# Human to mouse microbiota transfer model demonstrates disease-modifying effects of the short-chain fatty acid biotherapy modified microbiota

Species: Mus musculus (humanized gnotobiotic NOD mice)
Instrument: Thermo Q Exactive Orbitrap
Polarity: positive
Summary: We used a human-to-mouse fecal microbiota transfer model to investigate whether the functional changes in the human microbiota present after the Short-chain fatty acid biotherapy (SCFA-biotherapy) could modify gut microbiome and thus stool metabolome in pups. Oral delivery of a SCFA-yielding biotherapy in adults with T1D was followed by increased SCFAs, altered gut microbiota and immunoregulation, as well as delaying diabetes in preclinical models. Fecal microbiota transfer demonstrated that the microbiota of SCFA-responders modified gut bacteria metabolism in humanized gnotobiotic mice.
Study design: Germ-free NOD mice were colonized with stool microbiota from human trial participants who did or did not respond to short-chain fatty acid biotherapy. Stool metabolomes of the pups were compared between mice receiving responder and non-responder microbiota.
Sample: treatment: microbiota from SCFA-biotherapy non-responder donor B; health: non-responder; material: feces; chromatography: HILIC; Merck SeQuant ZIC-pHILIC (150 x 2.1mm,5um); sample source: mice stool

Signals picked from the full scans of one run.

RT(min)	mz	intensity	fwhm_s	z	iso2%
17.54	299.172	1.4e6	24	-	-
17.59	346.177	2.1e6	31	1	-
17.60	277.104	2.1e6	13	-	-
17.60	270.072	1.3e6	13	-	-
17.62	390.200	3.4e6	43	-	-
17.63	263.088	2.1e6	17	-	-
17.63	178.108	1.8e6	36	-	-
17.63	349.136	1.7e6	20	-	-
17.63	359.218	1.4e6	42	-	-
17.66	471.220	1.4e6	51	-	-
17.68	238.039	5.3e6	16	1	-
17.68	243.075	2.4e6	14	1	-
17.68	173.165	1.1e6	32	-	-
17.70	438.209	1.5e6	18	-	-
17.70	451.194	1.1e6	13	-	-
17.73	227.101	1.9e6	13	-	-
17.73	267.157	1.8e6	21	-	-
17.74	374.120	1.3e6	17	-	-
17.74	388.184	1.1e6	15	1	-
17.79	335.157	3.0e6	18	1	-
17.79	391.183	2.8e6	19	-	-
17.79	424.193	2.3e6	18	-	-
17.79	405.174	1.4e6	17	-	-
17.79	488.198	1.2e6	42	-	-
17.80	269.644	1.2e6	16	-	-
17.83	228.614	1.8e6	19	2	-
17.85	456.221	4.9e6	22	1	-
17.85	260.137	1.0e6	16	-	-
17.87	269.142	4.1e6	22	-	-
17.88	248.077	3.1e6	16	-	-
17.88	307.162	2.7e6	14	-	-
17.88	379.183	1.9e6	22	1	-
17.90	138.103	2.5e6	32	-	-
17.91	325.161	1.5e6	45	-	-
17.91	381.108	1.3e6	16	-	-
17.93	416.203	1.7e6	16	-	-
17.93	233.125	1.3e6	13	-	-
17.93	262.140	1.2e6	18	-	-
17.93	395.202	1.0e6	25	-	-
17.96	290.146	2.4e6	14	-	-
17.96	249.145	1.8e6	13	-	-
17.96	295.202	1.4e6	23	-	-
17.96	291.083	1.0e6	15	-	-
17.98	225.117	1.4e6	74	1	-
18.01	148.110	1.3e6	8	-	-
18.01	148.179	1.0e6	8	-	-
18.02	295.150	2.2e6	37	-	-
18.04	254.150	2.5e6	24	1	-
18.05	381.187	1.6e6	17	-	-
18.07	351.177	4.9e6	24	-	-
18.07	348.192	2.3e6	32	-	-
18.07	342.139	1.2e6	60	-	-
18.08	294.182	4.2e6	26	1	-
18.08	220.155	3.8e6	31	-	-
18.10	149.131	2.4e6	22	-	-
18.10	323.197	2.0e6	26	-	-
18.10	147.113	1.5e6	29	-	-
18.10	325.179	1.3e6	38	-	-
18.12	148.150	1.9e6	16	-	-
18.13	376.183	2.1e6	19	-	-
18.13	310.076	1.3e6	54	-	-
18.15	148.153	2.8e6	12	-	-
18.16	116.082	2.6e6	58	-	-
18.16	276.196	1.6e6	142	-	-
18.16	396.187	1.4e6	62	-	-
18.18	324.679	2.5e6	38	-	-
18.21	148.156	2.2e6	8	-	-
18.21	148.108	9.8e5	8	-	-
18.24	383.123	1.5e6	15	-	-
18.24	275.136	1.2e6	15	-	-
18.26	148.114	2.5e6	7	-	-
18.26	349.175	1.4e6	46	-	-
18.29	190.108	1.1e6	55	-	-
18.32	362.167	2.2e6	16	-	-
18.32	290.172	1.4e6	24	-	-
18.32	323.160	1.2e6	38	-	-
18.32	148.150	1.1e6	8	-	-
18.35	425.214	1.9e6	17	1	-
18.38	238.155	2.3e6	73	-	-
18.38	359.155	1.8e6	17	-	-
18.38	437.188	1.4e6	29	-	-
18.38	329.184	1.1e6	36	-	-
18.40	295.674	1.9e6	47	2	-
18.43	433.204	1.3e6	20	-	-
18.43	406.195	1.2e6	21	-	-
18.48	188.116	3.3e6	16	2	-
18.49	92.071	2.8e6	13	-	-
18.49	334.177	1.8e6	28	1	-
18.49	306.155	1.0e6	152	-	-
18.51	267.157	1.1e6	18	-	-
18.51	393.203	1.0e6	35	-	-
18.52	280.176	1.5e6	25	-	-
18.54	92.071	3.0e6	4	-	-
18.60	92.071	2.7e6	8	-	-
18.60	395.202	1.5e6	21	-	-
18.62	228.180	1.2e6	219	-	-
18.63	289.155	1.0e6	46	-	-
18.69	248.169	1.1e6	21	-	-
18.72	330.182	2.6e6	41	-	-
18.77	392.131	1.4e6	17	-	-
18.80	335.158	1.4e6	22	-	-
18.80	125.091	1.1e6	31	-	-
18.85	356.227	1.0e6	28	-	-
18.88	118.086	1.2e6	148	-	-
18.89	355.223	4.9e6	31	-	-
18.89	241.155	4.8e6	41	-	-
18.89	106.086	2.1e6	31	-	-
18.91	277.177	1.0e6	26	-	-
18.97	266.187	4.3e6	41	-	-
18.97	143.118	1.5e6	34	-	-
19.00	116.071	4.9e6	38	1	-
19.04	281.187	2.2e6	26	-	-
19.04	193.134	1.6e6	45	1	-
19.04	309.146	1.5e6	28	1	-
19.04	118.123	1.3e6	26	-	-
19.04	137.108	9.8e5	36	-	-
19.11	251.150	2.9e6	45	-	-
19.15	183.113	2.6e6	34	-	-
19.16	260.657	2.0e6	46	-	-
19.19	279.156	2.3e6	36	-	-
19.19	383.124	1.4e6	17	-	-
19.22	311.197	1.7e6	32	-	-
19.22	345.203	1.5e6	28	-	-
19.22	377.174	1.2e6	30	-	-
19.24	211.145	1.3e6	81	-	-
19.27	228.170	2.8e6	32	1	-
19.27	157.134	2.3e6	28	-	-
19.29	234.134	1.0e6	58	-	-
19.30	234.078	2.8e6	183	-	-
19.32	346.177	3.5e6	38	1	-
19.32	206.654	1.4e6	22	-	-
19.32	270.182	1.3e6	39	-	-
19.35	205.155	2.7e6	24	-	-
19.35	296.135	1.6e6	59	-	-
19.38	334.177	1.8e6	42	-	-
19.43	388.208	2.0e6	35	-	-
19.47	250.165	1.7e6	29	-	-
19.49	319.162	5.1e6	24	1	-
19.52	296.197	1.3e6	45	-	-
19.52	270.643	1.3e6	19	-	-
19.57	161.129	3.1e6	35	-	-
19.57	194.103	2.1e6	101	-	-
19.57	233.161	1.1e6	23	-	-
19.65	167.118	1.9e6	64	-	-
19.66	345.182	1.6e6	28	-	-
19.66	359.196	1.0e6	24	-	-
19.69	398.204	2.8e6	57	-	-
19.69	208.119	1.7e6	86	-	-
19.69	354.155	1.7e6	42	-	-
19.73	424.208	1.2e6	28	-	-
19.73	273.157	9.7e5	17	-	-
19.77	339.154	1.1e6	41	-	-
19.77	360.189	9.7e5	32	-	-
19.80	409.197	5.4e6	36	1	-
19.80	237.124	1.2e6	40	-	-
19.80	265.155	1.1e6	23	-	-
19.80	423.228	9.9e5	21	-	-
19.82	280.140	2.2e6	33	-	-
19.85	267.171	4.2e6	44	1	-
19.85	237.160	3.8e6	36	1	-
19.85	274.140	2.8e6	26	-	-
19.88	260.197	1.9e6	17	-	-
19.88	131.118	1.4e6	22	-	-
19.88	288.171	1.2e6	29	-	-
19.88	351.251	1.1e6	66	-	-
19.90	188.176	3.7e6	291	-	-
19.93	271.166	2.5e6	63	-	-
19.93	329.170	1.7e6	58	-	-
19.93	255.146	1.6e6	16	-	-
19.95	151.626	4.7e6	17	-	-
19.95	342.211	3.4e6	18	-	-
19.95	228.143	2.2e6	24	-	-
19.95	327.168	2.0e6	13	-	-
19.95	145.120	1.9e6	18	-	-
19.95	311.159	1.6e6	17	-	-
19.95	254.187	1.4e6	48	-	-
19.95	326.208	1.3e6	33	-	-
19.95	338.208	1.3e6	56	-	-
19.95	401.240	1.1e6	16	-	-
19.98	428.215	2.8e6	26	1	-
19.98	308.198	1.2e6	36	-	-
20.01	288.229	4.8e6	16	1	-
20.01	147.113	2.4e6	25	-	-
20.01	267.135	1.4e6	34	-	-
20.03	393.226	2.0e6	24	-	-
20.03	425.214	1.6e6	58	-	-
20.03	454.219	1.4e6	24	1	-
20.03	387.249	1.1e6	133	-	-
20.04	136.097	1.9e6	31	-	-
20.06	207.114	2.0e6	28	-	-
20.06	305.171	1.2e6	29	-	-
20.06	231.171	1.1e6	18	-	-
20.07	179.093	3.5e6	20	-	-
20.07	290.151	1.2e6	24	-	-
20.09	335.161	1.1e6	51	-	-
20.09	302.657	1.0e6	13	-	-
20.14	137.610	5.3e6	15	-	-
20.14	274.213	1.9e6	17	-	-
20.14	138.112	9.8e5	16	-	-
20.15	435.261	1.2e6	24	-	-
20.15	387.190	1.2e6	18	1	-
20.17	331.148	3.8e6	46	-	-
20.17	348.192	3.1e6	24	1	-
20.17	370.234	2.6e6	22	1	-
20.17	405.250	1.0e6	19	1	-
20.18	353.155	2.0e6	39	-	-
20.18	303.168	1.9e6	14	-	-
20.20	206.139	1.8e6	29	-	-
20.23	380.182	5.4e6	21	1	-
20.23	197.129	4.4e6	40	-	-
20.23	256.166	2.1e6	27	-	-
20.23	311.174	1.7e6	29	-	-
20.23	246.134	1.7e6	26	-	-
20.23	215.655	1.0e6	13	-	-
20.25	266.161	3.3e6	20	-	-
20.25	449.241	3.0e6	20	1	-
20.25	264.171	1.9e6	35	-	-
20.25	393.220	1.7e6	15	-	-
20.25	137.108	1.6e6	32	-	-
20.26	263.161	1.1e6	23	-	-
20.26	440.204	9.9e5	17	-	-
20.28	291.156	2.2e6	40	-	-
20.28	306.182	1.3e6	36	-	-
20.29	282.182	5.0e6	27	1	-
20.29	374.204	1.8e6	19	-	-
20.31	336.192	2.1e6	22	-	-
20.31	299.143	1.5e6	20	1	-
20.31	254.648	1.2e6	20	-	-
20.32	367.186	1.5e6	19	1	24
20.32	225.124	1.2e6	38	-	-
20.32	392.218	1.2e6	19	-	-
20.32	258.134	9.9e5	33	-	-
20.34	228.133	1.9e6	21	-	-
20.34	276.171	1.2e6	32	-	-
20.34	285.160	1.0e6	30	-	-
20.35	346.209	1.6e6	16	-	-
20.39	292.152	2.5e6	16	2	-
20.39	322.177	1.9e6	46	-	-
20.39	355.234	1.4e6	19	-	-
20.39	394.198	1.3e6	29	-	-
20.39	418.220	1.3e6	20	-	-
20.40	391.235	3.0e6	19	1	-
20.40	155.118	1.2e6	22	-	-
20.42	312.192	3.8e6	23	-	-
20.42	286.177	9.8e5	26	-	-
20.43	326.171	2.0e6	14	1	-
20.43	373.174	1.9e6	33	-	-
20.43	301.176	1.2e6	31	-	-
20.45	239.158	2.1e6	29	-	-
20.45	325.177	1.3e6	27	-	-
20.46	445.242	3.2e6	15	1	-
20.46	395.202	2.0e6	39	-	-
20.50	242.151	1.5e6	20	-	-
20.50	398.228	1.4e6	24	-	-
20.50	344.190	9.8e5	23	-	-
20.51	340.188	2.7e6	20	-	-
20.51	333.178	1.2e6	33	-	-
20.53	356.182	5.0e6	20	-	-
20.53	296.161	1.7e6	17	-	-
20.53	322.679	1.5e6	15	-	-
20.54	163.108	2.8e6	20	-	-
20.54	217.155	2.0e6	13	-	-
20.54	295.166	1.3e6	51	-	-
20.56	421.244	1.7e6	16	1	-
20.57	366.201	1.8e6	29	-	-
20.59	383.229	4.0e6	11	1	-
20.59	148.097	3.6e6	95	-	-
20.59	451.256	3.2e6	11	1	-
20.59	359.164	3.1e6	17	-	-
20.59	327.192	2.9e6	16	-	-
20.59	437.204	2.4e6	14	1	-
20.59	402.236	1.8e6	18	1	-
20.59	343.206	1.3e6	30	-	-
20.61	315.155	4.2e6	26	-	-
20.61	384.213	3.7e6	31	1	-
20.61	305.150	1.2e6	38	-	-
20.62	293.160	1.8e6	16	-	-
20.62	179.118	1.5e6	63	-	-
20.62	104.114	1.2e6	5	-	-
20.62	412.208	1.2e6	39	-	-
20.62	404.251	1.0e6	15	-	-
20.65	251.139	2.3e6	14	-	-
20.65	316.186	1.4e6	14	-	-
20.65	272.173	9.8e5	16	-	-
20.67	153.103	3.5e6	23	1	-
20.67	407.229	3.5e6	15	1	-
20.67	324.192	2.3e6	35	1	-
20.67	201.124	1.4e6	20	-	-
20.67	149.108	1.2e6	39	-	-
20.68	377.219	4.8e6	13	1	-
20.68	302.171	4.4e6	14	-	-
20.70	97.991	4.8e6	200	-	-
20.70	345.166	2.8e6	26	-	-
20.70	176.148	1.2e6	15	-	-
20.72	369.214	1.1e6	10	-	-
20.72	288.165	1.0e6	9	-	-
20.73	372.213	5.5e6	29	1	-
20.73	310.176	3.1e6	16	-	-
20.73	128.954	1.1e6	125	-	-
20.73	361.176	9.9e5	16	-	-
20.75	401.251	4.4e6	10	-	-
20.75	281.150	1.9e6	17	-	-
20.75	243.171	1.7e6	17	-	-
20.75	104.095	1.6e6	8	-	-
20.75	104.120	1.3e6	15	-	-
20.76	258.156	3.3e6	23	-	-
20.76	355.187	1.8e6	33	-	-
20.76	364.187	1.7e6	46	-	-
20.76	332.170	1.5e6	27	-	-
20.76	104.115	1.2e6	8	-	-
20.76	421.194	1.1e6	19	-	-
20.78	411.236	2.7e6	15	1	-
20.78	147.113	1.7e6	20	-	-
20.78	409.245	9.8e5	15	-	-
20.79	250.156	2.5e6	17	-	-
20.81	116.107	2.4e6	21	-	-
20.81	249.145	1.4e6	14	-	-
20.83	132.115	1.0e6	12	-	-
20.84	200.140	4.2e6	23	1	-
20.84	115.095	1.3e6	19	-	-
20.86	413.252	2.8e6	13	-	-
20.86	130.087	1.5e6	50	-	-
20.86	381.166	1.1e6	38	-	-
20.87	316.162	3.0e6	24	-	-
20.87	117.102	1.6e6	18	-	-
20.87	265.176	1.3e6	21	-	-
20.87	255.656	1.3e6	15	-	-
20.89	287.670	3.4e6	17	-	-
20.89	371.182	2.7e6	54	-	-
20.89	336.174	1.1e6	21	-	-
20.89	355.234	1.1e6	14	-	-
20.89	272.197	1.0e6	24	-	-
20.90	347.181	5.4e6	18	-	-
20.90	401.241	3.0e6	9	-	-
20.90	270.193	1.9e6	53	-	-
20.90	165.103	1.8e6	36	-	-
20.90	431.262	1.6e6	9	-	-
20.92	270.144	3.9e6	15	-	-
20.92	352.187	3.2e6	27	1	-
20.92	283.166	3.0e6	33	-	-
20.92	280.166	2.6e6	17	-	-
20.92	387.235	1.0e6	8	-	-
20.94	298.189	4.4e6	14	1	-
20.94	370.198	2.4e6	31	1	-
20.94	258.145	1.2e6	23	-	-
20.95	123.092	3.4e6	46	-	-
20.95	464.235	1.7e6	15	1	-
20.95	402.222	1.5e6	10	-	-
20.97	205.155	3.1e6	13	-	-
20.97	323.160	2.9e6	17	1	-
20.97	527.272	1.7e6	12	1	-
20.97	272.161	1.3e6	14	-	-
20.97	457.266	1.0e6	10	-	-
20.98	266.149	4.2e6	12	1	-
20.98	137.610	1.9e6	14	-	-
21.00	362.204	4.6e6	14	1	-
21.00	216.135	1.0e6	10	-	-
21.01	341.171	4.6e6	18	1	-
21.01	262.156	2.2e6	26	-	-
21.01	444.234	2.2e6	9	1	-
21.01	327.204	1.6e6	15	-	-
21.01	442.219	1.2e6	17	-	-
21.01	443.251	1.1e6	11	-	-
21.01	286.148	9.7e5	21	-	-
21.03	429.246	3.3e6	21	-	-
21.03	224.141	3.1e6	15	1	-
21.03	399.175	2.2e6	37	-	-
21.03	455.244	1.3e6	14	1	-
21.03	417.246	1.1e6	13	-	-
21.05	373.197	3.0e6	16	-	-
21.05	224.131	2.9e6	18	2	-
21.05	274.213	1.1e6	13	-	-
21.05	254.150	1.1e6	28	-	-
21.06	384.226	3.9e6	22	-	-
21.09	263.139	1.1e6	9	-	-
21.09	562.261	1.0e6	12	-	-
21.11	359.182	3.1e6	45	-	-
21.11	254.648	1.2e6	21	-	-
21.11	435.198	1.2e6	12	-	-
21.12	409.164	1.5e6	12	-	-
21.14	297.145	2.3e6	33	-	-
21.15	209.129	3.6e6	23	1	-
21.15	286.662	1.7e6	17	-	-
21.15	387.176	1.6e6	24	-	-
21.15	426.197	1.2e6	18	-	-
21.17	398.192	5.0e6	30	-	-
21.17	325.188	2.4e6	17	-	-
21.17	327.155	2.1e6	35	-	-
21.17	244.166	1.8e6	14	-	-
21.17	317.098	1.7e6	17	1	-
21.17	377.191	1.6e6	18	-	-
21.19	386.192	2.3e6	20	-	-
21.19	324.156	1.3e6	14	-	-
21.20	383.194	3.0e6	19	-	-
21.20	368.182	2.5e6	20	-	-
21.20	284.160	1.5e6	24	-	-
21.20	239.120	1.5e6	14	-	-
21.20	308.161	1.0e6	19	-	-
21.20	213.158	1.0e6	17	-	-
21.22	266.161	4.8e6	14	1	-
